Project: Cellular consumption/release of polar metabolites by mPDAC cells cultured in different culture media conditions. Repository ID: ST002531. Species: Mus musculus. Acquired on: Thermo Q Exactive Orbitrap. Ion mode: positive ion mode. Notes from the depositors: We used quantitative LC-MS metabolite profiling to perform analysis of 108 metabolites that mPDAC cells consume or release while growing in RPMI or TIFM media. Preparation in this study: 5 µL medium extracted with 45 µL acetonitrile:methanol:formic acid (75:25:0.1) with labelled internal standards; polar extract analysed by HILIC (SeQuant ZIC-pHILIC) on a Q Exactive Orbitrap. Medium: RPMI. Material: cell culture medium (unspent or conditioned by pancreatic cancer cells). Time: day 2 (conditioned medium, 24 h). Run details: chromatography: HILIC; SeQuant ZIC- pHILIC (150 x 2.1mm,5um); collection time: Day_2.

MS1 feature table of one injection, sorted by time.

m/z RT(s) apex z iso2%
315.159 746 5.1e4 - -
277.104 746 4.9e4 - -
377.146 747 4.0e5 - -
317.117 747 1.3e5 - -
632.224 747 1.2e5 - -
106.046 748 4.3e4 - -
287.137 750 3.0e5 - -
272.118 751 1.4e5 - -
249.156 751 1.1e5 - -
262.125 751 7.6e4 - -
261.122 754 4.4e5 - -
400.888 754 7.8e4 - -
168.946 757 5.3e4 - -
136.043 759 3.1e5 - -
138.059 759 1.1e5 - -
318.125 759 5.2e4 - -
342.203 761 6.3e4 - -
164.921 762 2.2e5 - -
244.119 762 7.3e4 - -
262.898 762 5.5e4 - -
142.939 763 2.4e5 - -
183.966 763 1.9e5 - -
257.933 763 1.2e5 - -
252.978 763 8.5e4 - -
262.889 764 2.1e5 - -
137.984 764 7.0e4 - -
210.061 765 5.7e4 - -
205.948 767 5.0e4 - -
215.017 768 4.4e5 1 -
221.037 768 2.6e5 - -
256.044 768 4.9e4 - -
198.190 769 5.1e5 - -
133.090 769 2.2e5 - -
189.160 769 2.0e5 - -
306.182 769 7.5e4 - -
236.056 769 5.6e4 - -
70.065 770 4.8e5 - -
85.051 770 4.8e4 - -
201.160 771 8.2e4 - -
172.153 771 7.4e4 - -
253.047 771 6.9e4 - -
326.197 771 6.0e4 - -
114.092 771 5.0e4 - -
256.176 771 4.5e4 - -
187.127 771 4.5e4 - -
280.166 773 2.1e5 - -
275.029 773 6.9e4 - -
175.054 773 5.9e4 - -
198.124 773 5.0e4 - -
184.134 773 4.8e4 - -
133.092 774 5.8e5 - -
146.981 774 4.1e5 - -
236.999 774 8.1e4 - -
146.093 774 7.1e4 - -
553.912 774 6.9e4 - -
136.105 774 6.9e4 - -
199.170 774 5.5e4 - -
523.460 774 4.5e4 - -
133.104 775 4.7e5 - -
133.107 775 1.3e5 - -
211.075 775 1.3e5 - -
116.066 775 8.2e4 - -
190.050 775 6.9e4 - -
213.095 775 6.0e4 - -
350.414 775 5.7e4 - -
159.478 775 5.5e4 - -
351.938 775 5.3e4 - -
138.066 775 5.2e4 - -
133.110 776 1.9e5 - -
130.108 776 1.4e5 - -
138.109 776 1.2e5 - -
168.069 776 5.9e4 - -
172.110 776 5.0e4 - -
218.088 776 4.9e4 - -
224.307 776 4.9e4 - -
159.594 776 4.8e4 - -
159.539 777 1.3e5 - -
161.097 777 1.2e5 - -
384.323 777 1.1e5 - -
283.026 777 7.1e4 - -
138.059 777 6.1e4 - -
662.505 777 6.1e4 - -
350.418 777 6.0e4 - -
228.233 777 5.2e4 - -
275.278 777 4.9e4 - -
254.176 777 4.7e4 - -
523.471 777 4.6e4 - -
217.054 779 2.2e5 - -
160.181 779 1.5e5 - -
212.106 779 1.3e5 - -
275.039 779 1.2e5 - -
424.085 779 1.1e5 - -
309.152 779 1.1e5 - -
455.001 779 8.6e4 - -
234.186 779 8.3e4 - -
188.958 779 6.5e4 - -
865.330 779 6.2e4 - -
278.212 779 6.2e4 - -
294.447 779 5.4e4 - -
188.480 779 5.0e4 - -
